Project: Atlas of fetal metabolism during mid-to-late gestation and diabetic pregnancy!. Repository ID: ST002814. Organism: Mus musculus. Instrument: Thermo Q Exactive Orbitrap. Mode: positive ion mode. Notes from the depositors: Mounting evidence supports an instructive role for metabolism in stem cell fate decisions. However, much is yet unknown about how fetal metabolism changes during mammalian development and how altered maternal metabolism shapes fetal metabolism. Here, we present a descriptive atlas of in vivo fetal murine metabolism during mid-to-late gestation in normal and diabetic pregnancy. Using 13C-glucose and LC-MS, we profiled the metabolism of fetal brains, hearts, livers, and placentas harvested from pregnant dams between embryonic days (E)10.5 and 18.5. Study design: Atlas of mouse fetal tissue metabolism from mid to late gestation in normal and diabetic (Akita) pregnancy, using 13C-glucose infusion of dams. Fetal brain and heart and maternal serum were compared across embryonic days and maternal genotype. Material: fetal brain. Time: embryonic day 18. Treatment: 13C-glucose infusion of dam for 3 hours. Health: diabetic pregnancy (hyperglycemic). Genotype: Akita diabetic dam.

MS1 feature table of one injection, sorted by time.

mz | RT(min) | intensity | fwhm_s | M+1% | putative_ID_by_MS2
148.0425 | 2.65 | 4.1e5 | 42 | 7 |
176.0374 | 2.65 | 3.3e5 | 42 | 12 |
153.0657 | 2.70 | 1.8e6 | 32 | 8 | C7H8N2O2 [M+H]+
250.0931 | 2.75 | 3.8e5 | 29 | 11 |
234.0767 | 2.81 | 7.9e5 | 193 | - |
146.0269 | 2.86 | 3.4e6 | 42 | 6 | C5H8NO2S+
232.1541 | 2.97 | 2.4e6 | 51 | 16 | C11H22NO4+
118.0864 | 2.97 | 7.0e5 | 54 | - | C5H12NO2+
283.1032 | 3.23 | 3.0e5 | 38 | 12 |
268.1035 | 3.44 | 1.9e6 | 38 | 12 | C10H14N5O4+
258.0734 | 3.44 | 2.4e5 | 41 | 13 |
242.0995 | 3.49 | 2.6e6 | 38 | 9 | pantothenic acid, C9H17NO5 [M+Na]+
134.0270 | 3.49 | 1.7e6 | 31 | 5 |
202.1072 | 3.49 | 4.8e5 | 47 | 10 |
461.2097 | 3.49 | 3.7e5 | 32 | 19 |
220.1175 | 3.55 | 3.0e7 | 47 | 10 | pantothenic acid, C9H17NO5 [M+H]+
323.1806 | 3.55 | 4.5e5 | 44 | 16 |
258.1080 | 3.55 | 3.4e5 | 38 | 12 |
166.0861 | 3.60 | 4.6e5 | 10 | - | C9H12NO2+
220.0825 | 3.60 | 2.4e5 | 41 | 10 |
136.0617 | 3.71 | 1.8e6 | 32 | 5 |
218.1385 | 3.71 | 1.1e6 | 44 | - |
168.0322 | 3.81 | 3.4e5 | 35 | 6 |
114.0664 | 3.86 | 6.1e6 | 32 | 4 |
166.0727 | 3.86 | 7.8e5 | 16 | 8 |
132.0655 | 3.86 | 7.3e5 | 41 | 7 | C5H10NO3+
219.1418 | 3.86 | 3.4e5 | 41 | - |
158.1174 | 3.97 | 1.2e6 | 38 | 8 | C8H16NO2+
141.0657 | 3.97 | 1.1e6 | 38 | 6 | C6H9N2O2+
385.1961 | 3.97 | 4.5e5 | 22 | 22 |
166.0306 | 3.97 | 2.6e5 | 16 | 13 |
166.0860 | 4.02 | 4.7e7 | 25 | 10 | C9H12NO2+
212.0948 | 4.02 | 1.6e7 | 114 | 7 | C7H18NO4S+
120.0809 | 4.02 | 5.3e6 | 25 | 8 | C8H10N+
331.1645 | 4.02 | 4.8e5 | 16 | 20 |
194.0844 | 4.02 | 4.1e5 | 305 | 9 |
229.1543 | 4.02 | 2.5e5 | 44 | 16 |
377.1733 | 4.08 | 7.5e5 | 25 | 16 |
241.1542 | 4.08 | 5.6e5 | 113 | 13 |
226.0818 | 4.08 | 5.1e5 | 32 | 13 |
298.1140 | 4.08 | 5.0e5 | 35 | 12 |
137.0807 | 4.08 | 4.3e5 | 10 | - |
166.0283 | 4.08 | 3.5e5 | 16 | 9 |
166.1086 | 4.08 | 3.3e5 | 22 | 11 |
245.0764 | 4.08 | 2.8e5 | 28 | 13 |
166.1415 | 4.08 | 2.7e5 | 13 | 19 |
166.0802 | 4.08 | 2.6e5 | 25 | - |
166.0620 | 4.13 | 3.5e5 | 19 | 9 |
137.0806 | 4.24 | 1.1e6 | 19 | 5 |
88.0762 | 4.24 | 1.0e6 | 16 | 4 |
154.1072 | 4.24 | 3.3e5 | 25 | - |
144.1018 | 4.29 | 2.6e6 | 13 | - |
302.1241 | 4.29 | 2.6e6 | 19 | 15 |
86.0969 | 4.34 | 1.3e6 | 12 | - |
240.1087 | 4.34 | 7.0e5 | 38 | 12 |
262.1644 | 4.34 | 4.6e5 | 41 | 13 |
137.0456 | 4.39 | 2.1e7 | 25 | 6 |
343.1889 | 4.39 | 4.4e5 | 56 | 13 |
228.0975 | 4.39 | 3.8e5 | 32 | 13 |
138.0428 | 4.39 | 3.0e5 | 25 | - |
112.0508 | 4.39 | 3.0e5 | 38 | - |
268.1399 | 4.44 | 6.1e6 | 32 | 12 |
144.1018 | 4.44 | 3.0e6 | 22 | 8 |
132.0851 | 4.44 | 4.8e5 | 35 | 7 |
132.0965 | 4.44 | 3.7e5 | 22 | - |
132.1018 | 4.49 | 4.9e7 | 44 | 7 |
209.0918 | 4.49 | 1.9e6 | 25 | 10 | Kynurenine, C10H12N2O3 [M+H]+
159.0276 | 4.49 | 9.5e5 | 34 | 7 |
295.0657 | 4.49 | 4.5e5 | 29 | 11 |
345.1298 | 4.49 | 3.2e5 | 22 | 19 |
175.0015 | 4.49 | 3.2e5 | 34 | 6 |
132.1434 | 4.55 | 2.8e5 | 28 | - |
121.0721 | 4.60 | 5.8e6 | 13 | 7 |
162.0759 | 4.60 | 1.3e6 | 28 | 13 | Glutamic acid gamma methyl ester, C6H11NO4 [M+H]+
204.1227 | 4.65 | 2.8e7 | 35 | 13 | C9H18NO4+
118.0864 | 4.65 | 2.4e7 | 9 | 2 |
132.0610 | 4.65 | 3.8e5 | 16 | 9 |
132.0977 | 4.65 | 3.5e5 | 25 | - |
241.0790 | 4.65 | 3.4e5 | 32 | 23 |
219.0972 | 4.71 | 8.9e5 | 38 | 23 |
132.0970 | 4.71 | 3.4e5 | 41 | - |
86.0969 | 4.76 | 1.7e6 | 47 | 6 |
133.0315 | 4.76 | 4.8e5 | 13 | - |
132.1417 | 4.76 | 4.5e5 | 31 | - |
132.1061 | 4.76 | 2.6e5 | 47 | - |
350.1914 | 4.76 | 2.5e5 | 28 | 29 |
118.1211 | 4.81 | 7.0e5 | 22 | 5 |
118.0915 | 4.81 | 5.0e5 | 25 | - |
118.0864 | 4.86 | 9.0e7 | 28 | 0 |
286.0962 | 4.86 | 6.7e5 | 19 | 13 |
400.1818 | 4.86 | 3.3e5 | 28 | 17 |
132.0863 | 4.86 | 3.1e5 | 9 | - |
119.0896 | 4.92 | 5.1e6 | 31 | 2 |
118.0727 | 4.92 | 9.4e5 | 22 | 6 |
248.1487 | 4.92 | 9.1e5 | 31 | 18 | CAR 4:0;O, C11H21NO5 [M+H]+
118.0520 | 4.92 | 8.2e5 | 12 | 6 |
118.0906 | 4.92 | 6.0e5 | 28 | 5 |
132.1187 | 4.92 | 4.3e5 | 28 | 7 |
150.0388 | 4.92 | 2.8e5 | 15 | - |
150.0581 | 4.97 | 2.7e7 | 28 | 6 | Methionine, C5H11NO2S [M+H]+
133.1052 | 4.97 | 2.3e6 | 18 | - |
133.0316 | 4.97 | 1.9e6 | 15 | 6 |
291.0693 | 4.97 | 7.0e5 | 24 | 12 |
118.1197 | 4.97 | 6.6e5 | 28 | - |
118.0989 | 4.97 | 6.2e5 | 9 | 10 |
118.0898 | 4.97 | 5.7e5 | 28 | 5 |
104.0531 | 4.97 | 3.2e5 | 28 | 7 |
307.0431 | 4.97 | 3.0e5 | 24 | 12 |
418.1382 | 4.97 | 2.9e5 | 21 | 17 |
269.0874 | 5.02 | 2.0e6 | 31 | 12 |
189.0867 | 5.02 | 1.2e6 | 31 | 11 |
118.0530 | 5.02 | 7.0e5 | 9 | 7 |
118.0709 | 5.02 | 5.2e5 | 24 | 10 |
150.0787 | 5.02 | 2.6e5 | 15 | - |
341.1349 | 5.02 | 2.4e5 | 22 | 17 |
118.1007 | 5.07 | 7.7e5 | 15 | - |
227.0787 | 5.07 | 6.7e5 | 18 | 16 |
118.0743 | 5.07 | 3.7e5 | 15 | 12 |
361.1453 | 5.07 | 2.9e5 | 31 | 16 |
205.0969 | 5.12 | 1.2e7 | 28 | 12 | C11H13N2O2+
188.0704 | 5.12 | 4.6e6 | 28 | 11 |
473.1770 | 5.12 | 9.5e5 | 22 | 23 |
409.1862 | 5.12 | 8.7e5 | 18 | 22 | C22H25N4O4+
148.0603 | 5.12 | 5.3e5 | 28 | 6 |
146.0599 | 5.12 | 4.0e5 | 25 | 8 |
416.1842 | 5.17 | 4.7e5 | 25 | 19 |
138.0548 | 5.22 | 6.0e6 | 22 | 7 |
134.1174 | 5.22 | 1.2e6 | 31 | 7 |
139.0500 | 5.28 | 9.4e5 | 25 | 8 |
315.1577 | 5.28 | 2.4e5 | 40 | 12 |
405.1414 | 5.33 | 1.2e6 | 19 | 17 |
119.0900 | 5.33 | 8.7e5 | 19 | - |
223.0338 | 5.33 | 8.7e5 | 34 | 6 |
332.1461 | 5.33 | 7.0e5 | 16 | 11 |
350.1025 | 5.33 | 5.2e5 | 16 | 11 |
401.0965 | 5.33 | 4.3e5 | 15 | 11 |
157.0606 | 5.33 | 4.2e5 | 25 | 7 |
218.0785 | 5.33 | 3.8e5 | 25 | 8 |
244.0925 | 5.38 | 7.7e6 | 25 | 10 |
201.0521 | 5.38 | 6.4e6 | 25 | 6 |
444.1370 | 5.38 | 9.8e5 | 19 | 17 |
423.0783 | 5.38 | 5.3e5 | 22 | 11 |
455.1798 | 5.38 | 4.7e5 | 25 | 18 |
304.1149 | 5.38 | 3.8e5 | 19 | 11 |
194.0480 | 5.38 | 3.2e5 | 28 | 10 |
434.1211 | 5.38 | 2.8e5 | 28 | 20 |
112.0508 | 5.43 | 2.2e6 | 28 | 5 |
487.1775 | 5.43 | 2.1e6 | 25 | 20 |
104.0709 | 5.43 | 1.6e6 | 59 | 4 |
148.0966 | 5.43 | 1.5e6 | 15 | 6 |
318.1306 | 5.48 | 1.8e6 | 19 | 9 |
72.0814 | 5.48 | 1.1e6 | 12 | - |
282.1191 | 5.48 | 9.0e5 | 25 | 12 |
330.1305 | 5.53 | 1.9e6 | 19 | 11 |
175.0712 | 5.53 | 4.0e5 | 25 | 9 |
119.0897 | 5.58 | 2.0e6 | 25 | - |
373.1710 | 5.58 | 6.3e5 | 19 | 16 |
329.1733 | 5.58 | 3.5e5 | 22 | 11 |
130.0862 | 5.64 | 3.5e7 | 22 | 8 | C6H12NO2+
341.1733 | 5.64 | 1.1e6 | 22 | 13 |
84.0813 | 5.64 | 3.6e5 | 22 | 5 |
127.0502 | 5.64 | 3.0e5 | 25 | - |
152.0565 | 5.69 | 6.1e5 | 25 | 8 |
118.1005 | 5.69 | 2.7e5 | 34 | - |
130.1023 | 5.69 | 2.4e5 | 28 | - |
130.1251 | 5.69 | 2.3e5 | 28 | - |
116.0368 | 5.74 | 4.1e5 | 13 | - |
70.0657 | 5.74 | 4.0e5 | 10 | - |
166.0722 | 5.74 | 2.6e5 | 31 | 7 |
118.0752 | 5.74 | 2.5e5 | 16 | - |
116.0551 | 5.80 | 5.3e5 | 19 | - |
245.1492 | 5.80 | 4.2e5 | 16 | 16 |
117.0739 | 5.85 | 1.7e7 | 13 | 16 |
118.0772 | 5.85 | 9.6e6 | 22 | 1 |
170.0921 | 5.85 | 4.9e6 | 41 | 7 | 3-methylhistidine, C7H11N3O2 [M+H]+
116.0580 | 5.85 | 1.9e6 | 22 | 11 |
173.0918 | 5.85 | 2.4e5 | 31 | - |
116.1038 | 5.90 | 1.9e6 | 28 | - |
116.0370 | 5.90 | 1.2e6 | 12 | 9 |
117.0678 | 5.90 | 7.4e5 | 9 | - |
116.0876 | 5.90 | 5.3e5 | 34 | - |
189.1231 | 5.90 | 3.5e5 | 28 | 11 |
116.0517 | 5.90 | 2.6e5 | 15 | - |
116.0686 | 5.95 | 1.7e7 | 12 | 4 |
116.0679 | 5.95 | 7.0e6 | 19 | 8 |
116.0730 | 5.95 | 4.6e6 | 13 | 14 |
116.0569 | 5.95 | 2.6e6 | 22 | 5 |
116.0665 | 5.95 | 2.2e6 | 22 | 8 |
138.0537 | 5.95 | 7.6e5 | 12 | - |
117.0685 | 5.95 | 7.1e5 | 15 | - |
231.1699 | 5.95 | 2.5e5 | 22 | - |
116.0708 | 6.00 | 2.1e8 | 28 | 0 |
117.0740 | 6.00 | 1.9e7 | 16 | - |
231.1335 | 6.00 | 4.3e6 | 25 | 17 | C10H19N2O4+
120.0841 | 6.00 | 5.3e5 | 19 | 10 |
170.0953 | 6.00 | 3.4e5 | 22 | - |
116.0834 | 6.05 | 2.0e6 | 19 | 11 |
119.0806 | 6.05 | 1.8e6 | 28 | - |
143.0812 | 6.05 | 1.5e6 | 12 | 7 |
146.0808 | 6.05 | 1.0e6 | 9 | 10 | C6H12NO3+
138.0523 | 6.05 | 8.4e5 | 25 | - |
117.0679 | 6.05 | 8.2e5 | 19 | - |
136.0755 | 6.05 | 8.0e5 | 25 | 9 | C8H10NO+
133.0607 | 6.05 | 5.1e5 | 22 | - |
229.1542 | 6.05 | 2.4e5 | 28 | - |
327.1573 | 6.11 | 2.2e6 | 34 | 16 |
162.0885 | 6.11 | 5.9e5 | 16 | - |
182.0810 | 6.16 | 1.2e7 | 28 | 10 | C9H12NO3+
198.0886 | 6.16 | 1.8e6 | 19 | 6 |
146.0810 | 6.16 | 1.2e6 | 25 | 9 | C6H12NO3+
165.0543 | 6.16 | 8.9e5 | 22 | 8 |
161.0918 | 6.16 | 5.9e5 | 22 | - |
116.0799 | 6.16 | 2.6e5 | 34 | - |
162.1048 | 6.21 | 1.0e6 | 16 | - |
116.0529 | 6.21 | 3.8e5 | 37 | - |
160.1116 | 6.21 | 3.0e5 | 19 | - |
160.1566 | 6.21 | 2.7e5 | 19 | - |
162.1122 | 6.26 | 1.5e8 | 22 | 8 | C7H16NO3+
160.1331 | 6.26 | 3.4e7 | 22 | 9 |
122.0812 | 6.26 | 1.8e6 | 13 | 4 |
166.0529 | 6.26 | 8.4e5 | 22 | 6 |
333.1681 | 6.26 | 2.3e5 | 22 | - |
146.1174 | 6.31 | 8.0e6 | 22 | 7 |
162.1057 | 6.31 | 1.1e6 | 19 | - |
162.0559 | 6.31 | 8.0e5 | 16 | 6 |
197.0894 | 6.31 | 7.1e5 | 22 | - |
163.1094 | 6.31 | 5.5e5 | 22 | - |
162.0998 | 6.31 | 3.4e5 | 19 | - |
203.1388 | 6.31 | 3.0e5 | 22 | - |
160.1095 | 6.31 | 2.4e5 | 16 | - |
160.1537 | 6.31 | 2.4e5 | 13 | - |
175.1075 | 6.37 | 9.0e6 | 22 | 7 |
104.0709 | 6.37 | 2.3e6 | 19 | 5 |
385.1280 | 6.37 | 6.7e5 | 22 | 15 | C14H20N6O5S [M+H]+
122.0813 | 6.42 | 1.3e6 | 16 | 6 |
117.0741 | 6.47 | 1.5e6 | 25 | - |
203.0524 | 6.47 | 1.1e6 | 22 | 14 |
162.0916 | 6.47 | 3.8e5 | 19 | - |
198.0970 | 6.47 | 3.7e5 | 44 | - |
180.0865 | 6.47 | 3.6e5 | 28 | 14 |
247.0573 | 6.52 | 6.9e5 | 19 | 6 |
284.1334 | 6.52 | 5.2e5 | 28 | 13 |
259.0920 | 6.63 | 2.1e6 | 19 | 13 |
349.1169 | 6.73 | 4.2e6 | 22 | 13 | C12H21N4O6S+
205.0681 | 6.73 | 2.7e6 | 22 | 13 |
183.0862 | 6.73 | 9.0e5 | 19 | 14 |
211.0882 | 6.73 | 4.0e5 | 22 | - |
200.1127 | 6.73 | 2.9e5 | 19 | 10 |
148.0966 | 6.79 | 5.5e5 | 28 | 8 |
315.1577 | 6.79 | 2.5e5 | 47 | 13 |
212.0948 | 6.84 | 2.1e7 | 53 | 8 | C7H18NO4S+
229.1180 | 6.84 | 1.5e6 | 47 | 11 |
276.1910 | 6.84 | 6.8e5 | 19 | 14 |
234.0766 | 6.84 | 6.4e5 | 85 | - |
120.0656 | 6.89 | 4.0e7 | 22 | 0 | C4H10NO3+
191.1024 | 6.89 | 3.3e6 | 16 | 8 |
102.0553 | 6.89 | 2.4e6 | 22 | 4 |
263.0731 | 6.89 | 1.6e6 | 15 | 12 |
74.0606 | 6.89 | 7.6e5 | 22 | 4 |
310.1125 | 6.89 | 6.2e5 | 22 | 13 |
331.1525 | 6.89 | 5.3e5 | 19 | 11 |
332.0944 | 6.89 | 4.1e5 | 16 | - |
142.0473 | 6.89 | 2.8e5 | 12 | - |
429.1707 | 6.89 | 2.6e5 | 19 | 18 |
121.0689 | 6.94 | 1.8e6 | 22 | 1 |
120.0510 | 6.94 | 4.5e5 | 19 | - |
266.1226 | 6.94 | 4.3e5 | 16 | - |
360.1491 | 6.94 | 3.5e5 | 15 | 18 |
120.1005 | 6.94 | 3.3e5 | 15 | - |
120.0819 | 6.94 | 3.1e5 | 12 | - |
120.0611 | 6.94 | 3.0e5 | 15 | - |
280.0914 | 6.99 | 2.8e6 | 15 | 8 | C8H20NO6P [M+Na]+
258.2201 | 6.99 | 9.6e5 | 30 | - |
174.0871 | 6.99 | 4.7e5 | 21 | - |
257.9970 | 6.99 | 4.7e5 | 27 | - |
247.1396 | 6.99 | 3.6e5 | 18 | 21 |
296.0652 | 6.99 | 3.3e5 | 13 | - |
132.0657 | 7.05 | 5.7e6 | 9 | 9 |
258.1238 | 7.05 | 1.5e6 | 18 | - |
362.0829 | 7.05 | 1.1e6 | 18 | 10 |
336.0866 | 7.05 | 1.1e6 | 18 | 9 |
258.1210 | 7.05 | 8.1e5 | 18 | - |
469.1971 | 7.05 | 3.8e5 | 12 | - |
258.1665 | 7.05 | 3.3e5 | 18 | - |
170.0574 | 7.05 | 3.0e5 | 21 | - |
486.2204 | 7.05 | 3.0e5 | 15 | - |
361.0866 | 7.05 | 3.0e5 | 15 | - |
258.1319 | 7.05 | 2.7e5 | 18 | - |
231.1450 | 7.05 | 2.7e5 | 21 | - |
184.0731 | 7.05 | 2.4e5 | 21 | - |
258.1095 | 7.10 | 2.3e8 | 18 | 9 | C8H21NO6P+
146.1173 | 7.10 | 2.9e6 | 21 | 10 | C7H16NO2+
515.2123 | 7.10 | 2.0e6 | 12 | 17 | C16H41N2O12P2+
262.1024 | 7.10 | 8.9e5 | 15 | - |
284.1058 | 7.10 | 8.0e5 | 18 | 10 |
124.9990 | 7.10 | 5.2e5 | 18 | - |
104.1074 | 7.10 | 2.9e5 | 15 | - |
261.6046 | 7.10 | 2.6e5 | 12 | - |
132.0668 | 7.15 | 6.8e6 | 24 | 7 |
258.0035 | 7.15 | 3.8e5 | 21 | - |
258.1494 | 7.15 | 3.3e5 | 25 | - |
258.0829 | 7.15 | 2.8e5 | 27 | - |
258.0543 | 7.15 | 2.5e5 | 25 | - |
389.1786 | 7.20 | 7.6e6 | 15 | 13 |
93.0654 | 7.20 | 1.3e6 | 12 | - |
343.1636 | 7.20 | 8.1e5 | 36 | - |
245.0798 | 7.20 | 5.4e5 | 21 | - |
132.0611 | 7.25 | 9.4e6 | 15 | 5 |
132.1175 | 7.25 | 7.4e6 | 18 | 5 |
132.0357 | 7.25 | 6.5e6 | 12 | 5 |
90.0554 | 7.30 | 8.7e6 | 27 | 10 |
132.0808 | 7.30 | 5.4e6 | 30 | - |
215.0692 | 7.30 | 5.1e6 | 18 | 13 |
132.0979 | 7.30 | 3.5e6 | 12 | - |
132.0570 | 7.30 | 3.1e6 | 33 | - |
132.0833 | 7.30 | 3.0e6 | 27 | - |
132.0911 | 7.30 | 2.9e6 | 12 | - |
132.0682 | 7.30 | 2.1e6 | 21 | - |
132.0848 | 7.30 | 1.8e6 | 21 | - |
93.0654 | 7.30 | 1.7e6 | 15 | - |
218.0793 | 7.30 | 1.1e6 | 21 | - |
126.0068 | 7.30 | 6.4e5 | 21 | - |
126.0163 | 7.30 | 5.3e5 | 18 | - |
126.0592 | 7.30 | 4.7e5 | 24 | - |
148.0033 | 7.30 | 4.2e5 | 36 | - |
301.1266 | 7.30 | 2.6e5 | 21 | - |
257.0797 | 7.30 | 2.5e5 | 18 | - |
126.0044 | 7.30 | 2.4e5 | 18 | - |
715.1260 | 7.30 | 2.4e5 | 15 | - |
132.0766 | 7.35 | 1.1e9 | 27 | 0 |
133.0798 | 7.35 | 5.0e7 | 27 | 2 |
263.1457 | 7.35 | 3.0e7 | 18 | 9 | C8H19N6O4+
133.0737 | 7.35 | 1.2e7 | 21 | 5 |
130.0501 | 7.35 | 3.9e6 | 9 | - |
376.0504 | 7.35 | 3.1e6 | 18 | 9 |
465.0979 | 7.35 | 1.0e6 | 18 | 18 |
626.0793 | 7.35 | 8.4e5 | 15 | - |
518.0914 | 7.35 | 7.2e5 | 15 | - |
264.1425 | 7.35 | 5.0e5 | 18 | - |
87.0790 | 7.35 | 4.8e5 | 24 | - |
126.0269 | 7.35 | 4.6e5 | 24 | - |
125.9839 | 7.35 | 4.5e5 | 21 | - |
590.1122 | 7.35 | 4.4e5 | 18 | - |
507.1199 | 7.35 | 4.3e5 | 12 | - |
167.0481 | 7.35 | 4.2e5 | 21 | - |
72.0557 | 7.35 | 4.0e5 | 33 | - |
126.0259 | 7.35 | 3.2e5 | 27 | - |
257.0910 | 7.35 | 3.0e5 | 21 | - |
145.0443 | 7.35 | 2.7e5 | 21 | - |
503.0605 | 7.35 | 2.5e5 | 15 | - |
126.0220 | 7.40 | 7.5e7 | 24 | 2 |
251.0361 | 7.40 | 1.9e7 | 21 | 4 | C4H15N2O6S2+
132.0714 | 7.40 | 7.8e6 | 27 | - |
132.0363 | 7.40 | 6.4e6 | 21 | 5 |
143.0482 | 7.40 | 5.3e6 | 18 | - |
132.0881 | 7.40 | 3.6e6 | 24 | - |
132.0702 | 7.40 | 3.3e6 | 33 | - |
108.0116 | 7.40 | 1.9e6 | 27 | - |
501.0649 | 7.40 | 1.5e6 | 15 | - |
393.0769 | 7.40 | 6.8e5 | 18 | - |
127.0212 | 7.40 | 5.1e5 | 21 | - |
522.1192 | 7.40 | 5.0e5 | 21 | - |
361.1642 | 7.40 | 3.2e5 | 18 | - |
132.0933 | 7.45 | 8.4e6 | 24 | 4 |
132.0866 | 7.45 | 2.6e6 | 24 | - |
132.0638 | 7.45 | 1.2e6 | 24 | - |
110.0272 | 7.45 | 9.9e5 | 12 | - |
230.0953 | 7.45 | 9.8e5 | 30 | 13 | Ergothioneine, C9H15N3O2S [M+H]+
126.0379 | 7.45 | 6.3e5 | 27 | - |
278.1454 | 7.45 | 5.7e5 | 18 | - |
272.0904 | 7.45 | 4.0e5 | 21 | - |
217.1290 | 7.45 | 3.7e5 | 21 | - |
598.0980 | 7.45 | 3.1e5 | 18 | - |
127.0194 | 7.45 | 2.5e5 | 27 | - |
132.1160 | 7.50 | 6.0e6 | 21 | - |
114.0663 | 7.50 | 1.8e6 | 38 | - |
147.0693 | 7.50 | 5.3e5 | 15 | - |
126.0362 | 7.50 | 4.2e5 | 30 | - |
84.0447 | 7.50 | 4.2e5 | 12 | - |
789.1292 | 7.50 | 3.4e5 | 18 | - |
235.0414 | 7.50 | 2.7e5 | 18 | - |
348.0695 | 7.55 | 8.8e6 | 21 | 12 | C10H15N5O7P+
664.1152 | 7.55 | 2.4e6 | 18 | 24 |
332.5610 | 7.55 | 1.2e6 | 18 | 29 |
147.0948 | 7.55 | 1.0e6 | 18 | - |
147.0280 | 7.55 | 7.1e5 | 18 | - |
151.0897 | 7.55 | 6.6e5 | 15 | - |
147.0588 | 7.55 | 4.6e5 | 15 | - |
147.0646 | 7.55 | 3.0e5 | 15 | - |
129.0658 | 7.55 | 2.7e5 | 24 | - |
258.0752 | 7.55 | 2.5e5 | 18 | - |
147.0762 | 7.60 | 1.2e8 | 21 | 12 |
130.0500 | 7.60 | 1.6e7 | 21 | 12 |
104.0709 | 7.60 | 3.9e6 | 9 | - |
133.0606 | 7.60 | 3.6e6 | 21 | 7 |
150.0862 | 7.60 | 3.1e6 | 18 | - |
148.0734 | 7.60 | 1.0e6 | 18 | - |
293.1448 | 7.60 | 8.3e5 | 18 | 20 | C10H21N4O6+
101.0713 | 7.60 | 3.0e5 | 24 | - |
147.0565 | 7.64 | 1.1e6 | 15 | - |
